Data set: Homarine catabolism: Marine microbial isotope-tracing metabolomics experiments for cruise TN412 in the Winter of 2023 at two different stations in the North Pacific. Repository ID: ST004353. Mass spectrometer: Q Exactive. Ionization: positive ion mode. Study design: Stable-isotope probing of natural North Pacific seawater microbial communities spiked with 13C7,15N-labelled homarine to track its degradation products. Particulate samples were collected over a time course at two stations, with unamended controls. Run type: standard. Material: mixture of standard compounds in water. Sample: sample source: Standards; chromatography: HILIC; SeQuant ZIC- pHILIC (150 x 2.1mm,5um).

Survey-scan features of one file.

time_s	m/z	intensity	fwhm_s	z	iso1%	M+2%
197	98.061	2.6e4	9	-	-	-
198	88.051	3.2e4	18	-	-	-
199	215.143	9.6e4	13	-	-	-
200	158.154	3.4e4	8	-	-	-
200	286.213	2.9e4	7	-	-	-
201	380.079	6.0e4	22	-	-	-
201	117.102	3.1e4	33	-	-	-
201	180.175	2.9e4	22	-	-	-
202	384.220	2.7e5	13	1	14	-
202	473.198	2.0e5	203	-	-	-
202	208.983	4.1e4	19	-	-	-
203	168.991	2.0e5	22	-	-	-
203	314.992	9.4e4	16	-	-	-
203	229.049	4.7e4	16	-	-	-
203	60.065	4.5e4	23	-	-	-
203	229.199	3.7e4	8	-	-	-
204	263.082	3.2e4	36	-	-	-
204	165.068	3.1e4	5	-	-	-
205	190.045	4.2e4	23	-	-	-
205	118.123	3.8e4	8	-	-	-
205	335.978	3.3e4	6	-	-	-
205	100.040	3.1e4	11	-	-	-
205	93.041	6.7e4	72	-	-	-
205	281.150	6.1e4	41	-	-	-
205	285.098	4.9e4	25	-	-	-
206	230.248	6.3e4	25	-	-	-
206	239.148	3.1e4	12	-	-	-
207	285.200	6.5e4	41	-	-	-
207	112.051	6.2e4	13	-	-	-
207	313.996	5.8e4	78	-	-	-
207	399.109	4.5e4	22	-	-	-
208	338.056	6.3e4	13	-	-	-
208	288.940	4.5e4	22	-	-	-
209	74.061	2.5e5	59	-	-	-
209	142.086	5.0e4	20	-	-	-
209	239.149	4.7e4	4	-	-	-
209	88.051	3.1e4	6	-	-	-
210	392.288	5.4e4	5	-	-	-
210	102.034	3.5e4	14	-	-	-
211	112.421	5.9e4	32	-	-	-
211	250.051	3.0e4	10	-	-	-
212	213.094	5.4e4	35	-	-	-
213	135.054	1.2e5	18	-	-	-
213	94.041	1.0e5	18	-	-	-
214	123.067	1.6e5	20	-	-	-
214	93.070	1.6e5	13	-	-	-
214	95.025	1.0e5	54	-	-	-
214	362.093	5.4e4	29	-	-	-
214	64.017	3.6e4	16	-	-	-
215	458.111	2.4e5	18	-	-	-
215	511.163	9.7e4	11	-	-	-
215	361.165	6.4e4	14	-	-	-
215	279.159	5.7e4	56	-	-	-
215	150.174	1.3e5	6	-	-	-
215	149.601	1.0e5	13	-	-	-
215	150.556	1.0e5	18	-	-	-
215	136.062	9.8e4	66	-	-	-
215	112.051	8.4e4	6	-	-	-
215	112.175	7.4e4	6	-	-	-
215	116.017	6.0e4	108	-	-	-
215	150.553	4.9e4	10	-	-	-
215	148.062	4.0e4	9	-	-	-
217	133.051	7.6e4	15	-	-	-
217	492.324	4.8e4	16	-	-	-
217	108.044	1.3e5	18	-	-	-
217	149.070	6.7e4	15	-	-	-
219	215.088	5.0e4	29	-	-	-
220	164.921	8.7e4	37	-	-	-
220	88.113	7.1e4	64	-	-	-
220	114.067	6.4e4	10	-	-	-
220	122.007	4.4e4	19	-	-	-
220	550.130	4.3e4	15	-	-	-
221	239.149	4.0e4	5	-	-	-
221	77.039	3.6e4	66	-	-	-
221	144.928	2.9e4	16	-	-	-
222	392.288	5.0e4	6	-	-	-
222	149.981	4.9e4	4	-	-	-
222	371.327	3.6e4	6	-	-	-
223	150.175	6.5e4	5	-	-	-
223	112.175	5.6e4	5	-	-	-
223	100.025	4.6e4	16	-	-	-
223	128.071	4.4e4	8	-	-	-
223	112.200	3.4e4	28	-	-	-
223	228.232	3.4e4	12	-	-	-
223	93.045	3.1e4	36	-	-	-
224	112.051	5.3e4	6	-	-	-
226	166.065	4.0e4	13	-	-	-
226	64.017	3.7e4	40	-	-	-
227	223.097	5.6e4	11	-	-	-
227	186.944	4.7e4	12	-	-	-
227	159.030	3.3e4	75	-	-	-
228	128.954	2.5e5	88	-	-	-
228	384.403	4.9e4	15	-	-	-
228	150.027	4.2e4	21	-	-	-
228	354.026	4.0e4	7	-	-	-
228	154.086	3.3e4	7	-	-	-
228	164.136	2.7e4	6	-	-	-
229	217.107	4.3e4	18	-	-	-
229	89.108	3.8e4	19	-	-	-
230	112.087	1.6e5	57	-	-	-
230	99.056	1.6e5	35	-	-	-
230	252.109	9.9e4	28	-	-	-
230	212.165	3.9e4	9	-	-	-
230	242.223	3.4e4	46	-	-	-
231	112.051	5.9e4	8	-	-	-
231	158.045	5.0e4	16	-	-	-
231	474.201	3.7e4	20	-	-	-
231	149.082	3.3e4	15	-	-	-
231	447.347	2.9e4	8	-	-	-
231	199.181	2.6e4	23	-	-	-
232	164.093	3.1e4	5	-	-	-
232	193.002	2.7e4	17	-	-	-
232	144.102	2.6e4	7	-	-	-
233	190.071	1.7e5	24	-	-	-
233	112.421	5.2e4	6	-	-	-
233	285.200	4.3e4	53	-	-	-
233	155.107	2.7e4	14	-	-	-
233	208.170	2.7e4	13	-	-	-
234	138.103	2.7e4	7	-	-	-
234	152.047	2.6e4	17	-	-	-
235	163.076	3.5e4	18	-	-	-
235	235.129	3.4e4	20	-	-	-
235	142.123	3.3e4	11	-	-	-
235	213.094	3.1e4	5	-	-	-
235	215.164	2.6e4	18	-	-	-
236	190.045	7.0e4	30	-	-	-
236	243.207	2.7e4	8	-	-	-
237	73.066	3.5e4	18	-	-	-
238	115.095	3.7e4	10	-	-	-
239	112.051	5.6e4	9	-	-	-
239	71.050	3.7e4	19	-	-	-
239	102.034	2.8e4	8	-	-	-
240	135.102	4.1e4	30	-	-	-
240	139.988	3.7e4	62	-	-	-
240	171.138	3.6e4	67	-	-	-
240	405.200	3.1e4	16	-	-	-
240	167.107	2.8e4	13	-	-	-
241	212.074	6.9e4	7	-	-	-
242	340.348	3.7e4	20	-	-	-
242	112.421	4.5e4	7	-	-	-
242	109.102	4.3e4	72	-	-	-
242	215.089	2.9e4	6	-	-	-
242	66.035	2.7e4	39	-	-	-
245	257.153	5.1e4	23	-	-	-
245	65.027	3.8e4	14	-	-	-
245	158.081	2.7e4	25	-	-	-
245	72.045	2.6e4	26	-	-	-
246	335.978	4.0e4	55	-	-	-
246	354.099	3.7e4	38	-	-	-
246	139.123	2.9e4	5	-	-	-
246	89.060	2.6e4	24	-	-	-
247	156.999	8.5e4	15	-	-	-
247	113.035	7.2e4	13	-	-	-
249	163.098	5.0e4	13	-	-	-
249	104.107	3.8e4	6	-	-	-
249	135.067	3.2e4	8	-	-	-
249	172.061	3.2e4	53	-	-	-
250	112.087	2.3e5	5	-	-	-
250	137.082	8.9e4	4	-	-	-
250	136.087	8.4e4	5	-	-	-
250	168.069	8.0e4	9	-	-	-
250	151.098	5.9e4	5	-	-	-
250	217.057	4.9e4	8	-	-	-
250	139.098	4.0e4	15	-	-	-
250	99.067	3.6e4	9	-	-	-
250	94.546	3.5e4	33	-	-	-
250	355.935	3.5e4	70	-	-	-
250	143.082	3.0e4	22	-	-	-
250	176.093	3.0e4	5	-	-	-
250	288.290	2.6e4	9	-	-	-
250	160.097	2.6e4	11	-	-	-
251	294.952	1.6e5	95	-	-	-
251	193.095	7.4e4	46	-	-	-
251	245.113	6.5e4	20	-	-	-
251	250.051	6.5e4	31	-	-	-
251	304.248	3.7e4	16	-	-	-
251	369.135	3.2e4	46	-	-	-
251	108.081	3.0e4	29	-	-	-
253	112.051	5.6e4	6	-	-	-
253	112.062	5.1e4	11	-	-	-
253	118.123	3.9e4	51	-	-	-
253	157.097	3.3e4	31	-	-	-
253	315.301	4.7e4	27	-	-	-
253	362.093	4.3e4	12	-	-	-
253	436.342	4.1e4	11	-	-	-
253	96.056	3.5e4	9	-	-	-
253	355.368	3.2e4	19	-	-	-
254	115.087	5.0e4	15	-	-	-
254	155.093	4.7e4	9	-	-	-
254	116.082	4.2e4	7	-	-	-
254	112.421	4.1e4	14	-	-	-
254	122.097	4.1e4	42	-	-	-
254	142.098	3.9e4	16	-	-	-
254	126.103	3.7e4	31	-	-	-
254	141.114	3.4e4	29	-	-	-
254	141.102	3.1e4	12	-	-	-
254	85.040	2.9e4	18	-	-	-
254	212.165	2.8e4	11	-	-	-
254	99.092	2.6e4	28	-	-	-
255	80.050	9.5e4	27	-	-	-
256	154.098	4.6e4	6	-	-	-
256	107.061	3.5e4	17	-	-	-
256	239.149	3.0e4	25	-	-	-
256	153.077	2.9e4	16	-	-	-
257	112.050	5.1e4	7	-	-	-
257	156.077	4.7e4	13	-	-	-
257	148.087	4.0e4	14	-	-	-
257	138.103	3.5e4	15	-	-	-
257	144.077	2.8e4	22	-	-	-
260	259.148	5.6e4	60	-	-	-
260	112.175	5.5e4	9	-	-	-
261	102.055	3.1e4	11	-	-	-
261	266.007	2.7e4	27	-	-	-
261	219.048	2.7e4	33	-	-	-
262	74.061	2.6e5	58	-	-	-
262	112.025	3.1e4	52	-	-	-
262	65.027	2.8e4	34	-	-	-
262	151.087	2.8e4	9	-	-	-
263	155.107	3.5e4	23	-	-	-
263	199.181	3.1e4	29	-	-	-
263	104.107	3.8e4	8	-	-	-
263	192.138	3.2e4	8	-	-	-
264	113.110	2.2e5	413	-	-	-
264	474.201	4.1e4	10	-	-	-
264	352.072	3.4e4	26	-	-	-
264	213.094	3.4e4	16	-	-	-
265	128.071	4.3e4	72	-	-	-
265	101.035	3.2e4	10	-	-	-
266	160.023	3.0e4	12	-	-	-
266	142.123	2.8e4	16	-	-	-
267	89.108	3.3e4	28	-	-	-
267	282.030	3.0e4	47	-	-	-
269	178.123	6.9e4	107	-	-	-
269	107.071	4.6e4	43	-	-	-
269	208.170	2.9e4	8	-	-	-
269	420.146	2.7e4	21	-	-	-
271	251.985	7.1e4	178	-	-	-
271	399.109	5.1e4	39	-	-	-
271	112.421	4.8e4	5	-	-	-
272	61.040	2.5e5	227	-	-	-
272	114.113	2.7e4	5	-	-	-
272	354.026	2.6e4	20	-	-	-
273	112.200	3.2e4	45	-	-	-
273	405.200	2.7e4	13	-	-	-
274	120.972	3.1e4	5	-	-	-
274	355.368	2.8e4	18	-	-	-
274	436.343	2.6e4	11	-	-	-
274	358.234	2.8e4	12	-	-	-
275	101.035	2.7e4	6	-	-	-
276	152.047	2.6e4	10	-	-	-
278	281.150	5.6e4	41	-	-	-
278	158.081	2.8e4	17	-	-	-
279	112.421	4.4e4	7	-	-	-
279	60.056	2.7e4	7	-	-	-
280	256.264	2.3e5	164	-	-	-
280	96.081	8.0e4	13	-	-	-
280	316.285	2.8e4	5	-	-	-
280	192.138	2.7e4	15	-	-	-
280	275.176	2.6e4	6	-	-	-
282	112.421	4.8e4	10	-	-	-
283	212.033	4.5e4	22	-	-	-
283	310.311	3.6e4	26	-	-	-
283	108.081	2.7e4	18	-	-	-
284	91.030	9.9e4	185	-	-	-
284	141.113	3.5e4	10	-	-	-
284	366.373	3.0e4	32	-	-	-
285	87.092	2.8e5	5	-	-	-
285	127.087	2.7e5	4	-	-	-
285	166.098	2.7e5	5	-	-	-
285	87.056	2.5e5	4	-	-	-
285	152.082	2.5e5	5	-	-	-
285	114.067	2.3e5	5	-	-	-
285	138.066	2.2e5	4	-	-	-
285	142.098	2.2e5	8	-	-	-
285	138.103	2.1e5	5	-	-	-
285	165.114	2.1e5	4	-	-	-
285	111.056	1.9e5	4	-	-	-
285	109.076	1.8e5	4	-	-	-
285	81.045	1.8e5	50	-	-	-
285	108.056	1.7e5	5	-	-	-
285	100.051	1.7e5	5	-	-	-
285	99.092	1.6e5	6	-	-	-
285	139.087	1.6e5	5	-	-	-
285	232.120	1.6e5	5	-	-	-
285	153.077	1.5e5	8	-	-	-
285	144.077	1.4e5	7	-	-	-
285	195.124	1.3e5	4	-	-	-
285	195.088	1.1e5	4	-	-	-
285	129.066	1.0e5	26	-	-	-
285	233.114	9.8e4	5	-	-	-
285	203.103	9.4e4	21	-	-	-
285	100.040	9.2e4	4	-	-	-
285	157.097	8.5e4	6	-	-	-
285	236.114	8.4e4	5	-	-	-
285	84.045	7.6e4	4	-	-	-
285	72.045	7.5e4	4	-	-	-
285	112.051	7.3e4	14	-	-	-
285	117.102	6.9e4	5	-	-	-
285	69.045	6.7e4	6	-	-	-
285	95.044	5.7e4	5	-	-	-
285	93.045	4.4e4	17	-	-	-
285	230.140	4.3e4	29	-	-	-
285	88.051	4.2e4	21	-	-	-
285	115.051	4.1e4	20	-	-	-
285	262.143	4.1e4	6	-	-	-
285	206.140	4.0e4	5	-	-	-
285	91.051	3.6e4	44	-	-	-
285	257.153	2.9e4	17	-	-	-
286	304.248	3.4e4	10	-	-	-
288	215.164	2.9e4	7	-	-	-
288	142.004	2.7e4	13	-	-	-
289	242.223	2.8e4	16	-	-	-
289	216.095	2.7e4	65	-	-	-
290	96.081	8.5e4	36	-	-	-
290	68.050	6.9e4	34	-	-	-
290	166.975	3.1e4	27	-	-	-
291	335.978	4.1e4	8	-	-	-
291	96.045	3.4e4	22	-	-	-
291	207.018	3.2e4	53	-	-	-
291	354.099	3.0e4	11	-	-	-
291	178.986	2.8e4	5	-	-	-
291	352.072	2.6e4	6	-	-	-
292	130.050	9.6e4	29	-	-	-
292	102.055	3.1e4	20	-	-	-
293	106.066	3.5e4	38	-	-	-
293	199.181	3.1e4	12	-	-	-
293	89.060	3.1e4	13	-	-	-
295	340.348	4.0e4	50	-	-	-
295	65.027	2.7e4	12	-	-	-
295	95.019	2.7e4	8	-	-	-
295	392.288	4.5e4	117	-	-	-
295	275.091	3.8e4	21	-	-	-
295	239.149	3.4e4	15	-	-	-
295	215.088	3.3e4	14	-	-	-
295	263.081	2.7e4	6	-	-	-
297	164.136	3.0e4	22	-	-	-
297	897.989	2.9e4	19	-	-	-
297	112.421	4.5e4	19	-	-	-
298	144.077	4.4e4	14	-	-	-
298	329.280	3.5e4	83	-	-	-
298	213.094	3.3e4	8	-	-	-
299	152.047	2.8e4	18	-	-	-
300	104.107	3.3e4	5	-	-	-
300	155.107	3.2e4	15	-	-	-
301	421.150	1.1e5	14	-	-	-
301	367.094	1.1e5	110	-	-	-
301	274.274	8.5e4	5	-	-	-
301	271.112	4.8e4	25	-	-	-
301	315.301	3.6e4	18	-	-	-
301	172.097	2.7e4	9	-	-	-
302	90.092	9.9e4	40	-	-	-
302	290.086	5.6e4	23	-	-	-
302	228.123	5.1e4	40	-	-	-
302	112.025	3.3e4	36	-	-	-
303	540.067	3.3e4	7	-	-	-
303	227.175	3.0e4	41	-	-	-
303	121.076	3.0e4	6	-	-	-
304	564.145	6.2e4	22	-	-	-
304	112.421	5.2e4	14	-	-	-
304	217.089	4.0e4	21	-	-	-
304	135.102	3.5e4	18	-	-	-
304	310.311	3.2e4	18	-	-	-
304	366.373	2.7e4	8	-	-	-
305	103.087	2.3e5	10	-	-	-
305	119.082	1.5e5	10	-	-	-
305	269.247	4.1e4	27	-	-	-
305	384.359	3.9e4	61	-	-	-
306	137.059	7.6e4	25	-	-	-
306	481.187	5.0e4	20	-	-	-
307	137.065	2.1e5	31	-	-	-
307	119.036	8.3e4	30	-	-	-
307	112.050	3.7e4	12	-	-	-
308	365.207	4.6e4	48	-	-	-
308	267.120	4.5e4	14	-	-	-
308	257.153	4.0e4	26	-	-	-
308	72.045	3.9e4	9	-	-	-
308	73.066	3.7e4	14	-	-	-
308	424.263	2.8e4	13	-	-	-
308	506.236	4.7e4	13	-	-	-
308	785.181	4.6e4	20	-	-	-
308	171.138	4.1e4	9	-	-	-
308	372.078	3.6e4	22	-	-	-
309	112.051	5.9e4	9	-	-	-
309	241.004	5.9e4	29	-	-	-
309	139.988	4.0e4	23	-	-	-
309	358.234	3.4e4	22	-	-	-
310	336.326	7.4e4	81	-	-	-
310	290.269	5.7e4	18	-	-	-
310	84.064	4.8e4	21	-	-	-
310	118.123	2.7e4	6	-	-	-
311	645.205	1.1e5	11	-	-	-
311	215.034	7.1e4	20	-	-	-
311	85.040	4.2e4	39	-	-	-
311	159.030	3.8e4	5	-	-	-
311	71.061	2.9e4	8	-	-	-
312	151.098	7.5e4	6	-	-	-
312	149.082	7.1e4	10	-	-	-
312	179.093	6.9e4	6	-	-	-
312	123.067	6.1e4	6	-	-	-
312	156.077	5.6e4	6	-	-	-
